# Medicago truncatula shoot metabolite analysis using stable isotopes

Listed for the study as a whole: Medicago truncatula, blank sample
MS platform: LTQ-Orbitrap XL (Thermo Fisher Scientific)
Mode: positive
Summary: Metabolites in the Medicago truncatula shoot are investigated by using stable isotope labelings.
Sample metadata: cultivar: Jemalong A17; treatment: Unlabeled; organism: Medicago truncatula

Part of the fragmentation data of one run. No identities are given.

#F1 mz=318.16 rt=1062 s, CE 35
[187.08, 22];
[205.10, 74];
[229.04, 38];
[247.10, 59];
[265.09, 100];
[272.14, 9];
[274.30, 7];
[290.33, 8];
[300.35, 75];
[301.12, 71]

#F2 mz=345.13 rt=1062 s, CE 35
[327.18, 100];
[328.18, 14];
[345.15, 11]

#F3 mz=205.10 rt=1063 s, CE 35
[188.07, 100]

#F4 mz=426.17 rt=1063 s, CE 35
[124.14, 3];
[164.15, 4];
[182.08, 5];
[245.20, 12];
[287.17, 44];
[305.16, 100];
[363.29, 4];
[380.22, 7];
[382.13, 7];
[408.24, 9]

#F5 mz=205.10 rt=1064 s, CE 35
[188.12, 100];
[189.11, 6]

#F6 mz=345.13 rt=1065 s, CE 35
[327.25, 100];
[345.15, 10]

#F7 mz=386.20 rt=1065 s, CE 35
[145.11, 7];
[163.04, 15];
[236.44, 8];
[237.11, 35];
[258.99, 32];
[277.07, 9];
[294.97, 100];
[332.72, 5];
[340.18, 7];
[368.73, 23]

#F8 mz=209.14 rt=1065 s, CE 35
[149.14, 27];
[150.14, 5];
[167.16, 3];
[192.14, 100]

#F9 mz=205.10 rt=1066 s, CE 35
[188.10, 100];
[189.18, 8]

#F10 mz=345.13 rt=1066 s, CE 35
[327.26, 100];
[345.19, 11]

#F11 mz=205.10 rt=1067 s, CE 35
[189.08, 100]

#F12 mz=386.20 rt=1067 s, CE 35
[145.11, 7];
[163.01, 15];
[237.00, 45];
[240.93, 6];
[258.46, 5];
[259.06, 29];
[277.16, 7];
[294.91, 100];
[340.27, 6];
[368.80, 21]

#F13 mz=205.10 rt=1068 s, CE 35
[188.10, 100];
[189.15, 9]

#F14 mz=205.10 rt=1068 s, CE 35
[189.06, 100]

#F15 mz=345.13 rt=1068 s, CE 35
[327.21, 100];
[345.19, 11]

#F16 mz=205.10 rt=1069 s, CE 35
[188.09, 100];
[189.10, 9]

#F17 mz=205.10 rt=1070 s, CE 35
[188.23, 5];
[189.10, 100]

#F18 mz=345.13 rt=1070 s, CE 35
[327.18, 100];
[345.15, 11]

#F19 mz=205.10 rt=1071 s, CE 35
[188.16, 100];
[189.21, 6]

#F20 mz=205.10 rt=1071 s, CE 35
[188.20, 4];
[189.08, 100]

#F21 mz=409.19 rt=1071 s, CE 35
[188.15, 27];
[205.12, 100]

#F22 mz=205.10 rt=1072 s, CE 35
[188.05, 100];
[189.07, 8]

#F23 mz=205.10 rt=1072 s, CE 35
[188.20, 4];
[189.10, 100]

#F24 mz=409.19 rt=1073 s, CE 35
[146.11, 3];
[188.15, 32];
[205.12, 100]

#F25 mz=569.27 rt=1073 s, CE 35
[188.13, 47];
[205.13, 100]

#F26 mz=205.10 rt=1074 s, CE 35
[188.11, 100];
[189.12, 9]

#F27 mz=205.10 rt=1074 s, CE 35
[189.04, 100]

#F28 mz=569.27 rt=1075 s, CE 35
[188.05, 47];
[205.08, 100]

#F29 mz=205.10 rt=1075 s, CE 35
[188.11, 100];
[189.12, 7]

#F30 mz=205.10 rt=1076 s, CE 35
[189.07, 100]

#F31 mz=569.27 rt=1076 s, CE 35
[188.14, 48];
[205.10, 100];
[524.30, 4];
[551.09, 5]

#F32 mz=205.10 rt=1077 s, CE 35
[188.12, 100];
[189.12, 8]

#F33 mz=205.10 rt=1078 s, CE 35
[188.20, 4];
[189.09, 100]

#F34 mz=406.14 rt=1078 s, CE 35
[165.10, 25];
[189.09, 31];
[207.15, 71];
[231.07, 20];
[248.08, 8];
[249.22, 70];
[266.04, 9];
[334.99, 17];
[353.01, 100];
[361.23, 13]

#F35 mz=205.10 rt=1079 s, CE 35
[188.01, 100];
[189.09, 9]

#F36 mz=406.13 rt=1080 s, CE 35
[165.08, 29];
[189.04, 34];
[207.12, 74];
[231.05, 22];
[248.17, 10];
[249.16, 76];
[266.10, 14];
[335.17, 17];
[353.13, 100];
[388.91, 10]

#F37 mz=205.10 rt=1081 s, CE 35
[188.15, 100];
[189.22, 5]

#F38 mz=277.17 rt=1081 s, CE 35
[114.09, 18];
[115.05, 7];
[147.05, 5];
[217.20, 22];
[218.23, 6];
[235.25, 4];
[260.22, 100]

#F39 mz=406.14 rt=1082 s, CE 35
[165.06, 28];
[189.11, 33];
[207.14, 72];
[231.14, 17];
[248.12, 12];
[249.12, 80];
[266.13, 13];
[294.99, 14];
[335.12, 20];
[353.05, 100]

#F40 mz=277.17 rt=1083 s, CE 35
[114.09, 22];
[115.12, 9];
[147.11, 7];
[217.23, 26];
[218.28, 10];
[235.26, 5];
[260.22, 100];
[261.22, 17]

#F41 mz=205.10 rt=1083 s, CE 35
[188.08, 100]

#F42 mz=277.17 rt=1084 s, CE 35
[114.07, 13];
[115.07, 13];
[116.07, 3];
[148.08, 3];
[217.31, 3];
[218.24, 19];
[219.18, 5];
[236.24, 4];
[260.34, 8];
[261.16, 100]

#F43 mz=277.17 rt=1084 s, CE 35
[114.09, 24];
[115.11, 10];
[147.07, 7];
[217.16, 26];
[218.20, 10];
[235.18, 4];
[260.18, 100];
[261.28, 15]

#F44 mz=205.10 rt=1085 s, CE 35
[188.06, 100]

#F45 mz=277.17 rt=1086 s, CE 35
[114.08, 14];
[115.09, 13];
[116.15, 3];
[147.04, 3];
[217.19, 4];
[218.22, 20];
[219.21, 6];
[236.23, 5];
[260.45, 14];
[261.20, 100]

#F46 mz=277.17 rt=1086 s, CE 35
[114.08, 23];
[115.09, 9];
[147.03, 7];
[217.17, 26];
[218.16, 12];
[235.14, 4];
[260.22, 100];
[261.23, 16]

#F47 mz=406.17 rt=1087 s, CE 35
[145.02, 8];
[163.03, 16];
[217.08, 15];
[241.01, 12];
[259.03, 48];
[274.14, 12];
[276.92, 26];
[288.37, 13];
[295.03, 100];
[353.07, 12]

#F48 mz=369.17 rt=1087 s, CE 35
[182.05, 21];
[333.28, 3];
[336.87, 20];
[351.21, 100]

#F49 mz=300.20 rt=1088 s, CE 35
[116.07, 5];
[272.19, 6];
[283.14, 100]

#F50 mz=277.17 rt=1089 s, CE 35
[114.07, 21];
[115.14, 11];
[147.04, 7];
[217.20, 24];
[218.16, 9];
[235.22, 6];
[260.18, 100];
[261.19, 17]

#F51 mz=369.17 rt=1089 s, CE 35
[182.12, 20];
[333.21, 3];
[336.90, 21];
[351.17, 100]

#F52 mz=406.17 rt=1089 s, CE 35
[163.00, 14];
[216.99, 17];
[259.12, 43];
[274.14, 17];
[277.06, 22];
[288.36, 41];
[294.92, 100];
[322.87, 18];
[348.89, 21];
[362.30, 19]

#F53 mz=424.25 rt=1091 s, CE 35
[209.12, 100];
[227.02, 48];
[358.99, 21];
[370.89, 35];
[377.01, 26];
[387.96, 24];
[388.82, 69];
[405.25, 22];
[406.20, 26];
[407.27, 14]

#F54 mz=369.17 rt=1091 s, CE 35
[182.05, 21];
[333.22, 4];
[336.97, 16];
[351.18, 100]

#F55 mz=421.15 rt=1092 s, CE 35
[156.13, 23];
[163.07, 5];
[231.16, 7];
[289.04, 7];
[368.00, 16];
[377.24, 7];
[385.37, 20];
[386.03, 69];
[402.76, 7];
[403.74, 100]

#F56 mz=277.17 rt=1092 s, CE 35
[114.06, 19];
[115.06, 8];
[147.13, 6];
[217.16, 23];
[218.23, 7];
[235.11, 6];
[259.17, 8];
[260.22, 100]

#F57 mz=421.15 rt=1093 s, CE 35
[156.02, 22];
[231.11, 6];
[289.11, 6];
[307.00, 10];
[367.41, 6];
[368.11, 14];
[377.23, 10];
[385.83, 94];
[403.22, 29];
[403.93, 100]

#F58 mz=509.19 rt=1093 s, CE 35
[208.15, 8];
[268.15, 10];
[270.22, 12];
[285.16, 21];
[302.12, 24];
[352.12, 9];
[377.18, 36];
[477.29, 28];
[491.16, 30];
[492.16, 100]

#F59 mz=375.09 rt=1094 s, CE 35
[127.05, 100];
[227.18, 3];
[331.26, 17];
[356.19, 4];
[357.25, 7]

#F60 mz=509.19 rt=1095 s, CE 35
[268.04, 10];
[270.16, 11];
[285.04, 21];
[302.13, 27];
[352.20, 10];
[377.18, 39];
[477.22, 30];
[491.39, 38];
[492.21, 100];
[493.25, 22]

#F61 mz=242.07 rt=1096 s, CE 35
[196.13, 3];
[224.09, 100]

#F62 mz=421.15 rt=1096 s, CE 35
[138.13, 7];
[156.10, 25];
[231.08, 8];
[367.96, 26];
[375.16, 8];
[377.12, 41];
[385.35, 26];
[386.09, 95];
[403.24, 80];
[403.86, 100]

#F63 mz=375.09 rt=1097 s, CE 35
[127.03, 100];
[289.24, 4];
[313.09, 4];
[329.21, 5];
[331.19, 51];
[343.17, 6];
[356.40, 8];
[357.23, 17];
[358.14, 3];
[365.52, 4]

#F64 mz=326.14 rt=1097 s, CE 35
[104.95, 5];
[127.01, 3];
[230.98, 34];
[249.05, 11];
[273.07, 14];
[280.06, 6];
[290.44, 17];
[291.04, 100];
[291.99, 8]

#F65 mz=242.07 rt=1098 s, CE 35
[196.00, 4];
[224.09, 100]

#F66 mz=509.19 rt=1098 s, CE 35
[169.98, 11];
[208.21, 12];
[268.24, 15];
[270.27, 14];
[285.18, 28];
[302.19, 28];
[377.22, 46];
[477.20, 31];
[491.48, 57];
[492.25, 100]

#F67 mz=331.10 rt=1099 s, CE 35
[245.16, 7];
[271.07, 5];
[287.15, 100];
[313.30, 7]

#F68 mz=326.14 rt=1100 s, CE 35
[105.03, 3];
[230.97, 26];
[249.02, 10];
[273.11, 12];
[290.94, 100];
[292.07, 5]

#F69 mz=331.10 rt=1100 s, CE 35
[227.10, 4];
[245.25, 8];
[271.08, 5];
[287.18, 100];
[313.12, 7]

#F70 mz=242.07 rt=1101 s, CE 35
[195.98, 5];
[214.13, 3];
[224.09, 100]

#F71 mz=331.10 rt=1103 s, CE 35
[227.20, 5];
[245.12, 6];
[271.18, 6];
[285.12, 5];
[287.22, 100];
[295.17, 4];
[313.20, 13]

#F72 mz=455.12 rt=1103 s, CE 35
[185.06, 9];
[267.17, 7];
[311.15, 5];
[329.18, 100];
[353.28, 4];
[393.21, 18];
[395.13, 12];
[437.27, 4]

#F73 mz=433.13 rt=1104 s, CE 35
[126.99, 100];
[289.08, 5];
[307.01, 13]

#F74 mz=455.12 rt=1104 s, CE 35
[185.13, 8];
[267.19, 6];
[311.28, 4];
[329.14, 100];
[353.12, 4];
[393.19, 17];
[395.30, 11];
[437.18, 3]

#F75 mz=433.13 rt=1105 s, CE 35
[127.03, 100];
[128.08, 63];
[306.92, 9];
[308.08, 17];
[371.24, 10];
[388.30, 10];
[390.36, 17];
[416.22, 17];
[417.22, 10];
[425.36, 9]

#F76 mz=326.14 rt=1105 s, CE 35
[105.04, 5];
[127.01, 3];
[231.08, 35];
[248.95, 17];
[273.21, 16];
[280.17, 4];
[290.48, 26];
[291.11, 100];
[307.66, 5];
[308.35, 12]

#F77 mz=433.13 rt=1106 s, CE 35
[126.99, 100];
[289.03, 5];
[307.12, 15]

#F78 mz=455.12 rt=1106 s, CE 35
[185.10, 8];
[267.23, 6];
[311.25, 4];
[329.17, 100];
[353.23, 5];
[393.23, 19];
[395.21, 12];
[436.22, 3];
[437.19, 5]

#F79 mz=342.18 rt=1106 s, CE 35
[117.14, 9];
[162.99, 71];
[297.29, 5];
[323.57, 9];
[324.72, 100]

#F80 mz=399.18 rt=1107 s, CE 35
[166.10, 8];
[182.12, 9];
[194.10, 3];
[212.06, 26];
[219.05, 4];
[249.03, 4];
[258.97, 4];
[294.97, 13];
[363.22, 16];
[381.15, 100]

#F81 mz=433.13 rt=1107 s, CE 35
[126.95, 100];
[127.98, 55];
[307.21, 7];
[308.22, 10];
[353.36, 9];
[371.22, 10];
[388.17, 11];
[389.30, 9];
[390.41, 16];
[416.23, 23]

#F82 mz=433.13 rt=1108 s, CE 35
[127.04, 100];
[289.01, 5];
[307.10, 13];
[387.27, 3]

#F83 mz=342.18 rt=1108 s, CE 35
[117.08, 9];
[162.93, 72];
[297.22, 5];
[323.13, 4];
[323.91, 10];
[324.72, 100]

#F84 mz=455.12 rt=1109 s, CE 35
[185.10, 9];
[227.11, 3];
[267.16, 7];
[311.15, 4];
[329.17, 100];
[353.23, 3];
[393.23, 17];
[395.15, 13];
[437.21, 8]

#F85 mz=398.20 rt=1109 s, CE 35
[162.95, 13];
[201.14, 9];
[213.10, 8];
[219.13, 20];
[249.09, 21];
[258.93, 37];
[277.12, 8];
[294.99, 100];
[379.52, 7];
[380.51, 14]

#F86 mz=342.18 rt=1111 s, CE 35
[117.09, 9];
[163.01, 52];
[297.22, 4];
[323.43, 6];
[324.71, 100];
[325.84, 6]

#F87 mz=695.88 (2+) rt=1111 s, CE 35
[393.32, 20];
[480.20, 18];
[562.65, 20];
[593.47, 38];
[664.55, 86];
[665.56, 24];
[687.20, 100];
[792.54, 32];
[893.60, 56];
[894.61, 22]

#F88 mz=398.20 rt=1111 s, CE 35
[163.03, 8];
[201.24, 7];
[219.16, 9];
[248.90, 12];
[258.89, 29];
[277.06, 11];
[295.02, 100];
[313.04, 10];
[380.33, 9];
[381.05, 7]

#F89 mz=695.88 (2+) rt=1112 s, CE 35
[393.41, 24];
[480.23, 23];
[562.74, 21];
[593.47, 38];
[664.44, 82];
[665.53, 31];
[687.24, 100];
[792.59, 22];
[893.63, 58];
[894.67, 30]

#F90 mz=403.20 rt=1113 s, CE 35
[139.18, 9];
[154.14, 16];
[183.03, 14];
[205.17, 7];
[223.18, 40];
[241.15, 100];
[242.18, 7];
[333.16, 17];
[385.21, 70];
[386.21, 11]

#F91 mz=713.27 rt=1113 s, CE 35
[272.25, 11];
[300.19, 23];
[318.14, 65];
[319.23, 14];
[335.38, 12];
[336.14, 17];
[347.20, 37];
[379.25, 62];
[681.15, 100];
[695.18, 12]

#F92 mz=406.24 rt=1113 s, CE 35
[175.27, 72];
[244.06, 24];
[259.17, 35];
[295.14, 38];
[361.13, 25];
[362.28, 100];
[374.18, 24];
[388.12, 93];
[389.01, 74];
[396.96, 27]

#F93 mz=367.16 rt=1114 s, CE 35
[119.01, 8];
[231.04, 12];
[249.06, 32];
[281.26, 15];
[321.04, 7];
[323.12, 9];
[331.21, 9];
[335.19, 11];
[348.98, 100];
[358.28, 6]

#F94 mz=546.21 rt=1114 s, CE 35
[363.37, 18];
[528.20, 100]

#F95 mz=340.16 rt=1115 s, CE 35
[248.99, 100];
[304.68, 21];
[322.75, 20]

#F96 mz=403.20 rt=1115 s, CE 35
[121.17, 6];
[139.03, 9];
[183.04, 13];
[205.26, 7];
[223.16, 40];
[241.14, 100];
[333.16, 17];
[335.23, 5];
[385.27, 73]

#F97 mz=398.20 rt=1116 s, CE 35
[201.24, 4];
[240.94, 3];
[249.07, 7];
[258.95, 26];
[277.11, 7];
[294.31, 13];
[295.02, 100];
[312.82, 21];
[379.38, 5];
[380.25, 5]

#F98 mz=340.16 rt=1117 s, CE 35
[249.00, 100];
[303.86, 5];
[304.79, 19];
[322.74, 20]

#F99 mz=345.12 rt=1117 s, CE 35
[185.11, 10];
[227.08, 29];
[229.13, 21];
[241.16, 43];
[245.14, 14];
[259.26, 15];
[271.14, 72];
[289.15, 40];
[301.26, 100];
[327.18, 12]

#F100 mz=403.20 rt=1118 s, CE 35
[121.06, 7];
[139.17, 8];
[183.04, 12];
[205.24, 6];
[223.15, 34];
[241.12, 100];
[333.21, 23];
[335.25, 7];
[359.27, 4];
[385.23, 75]
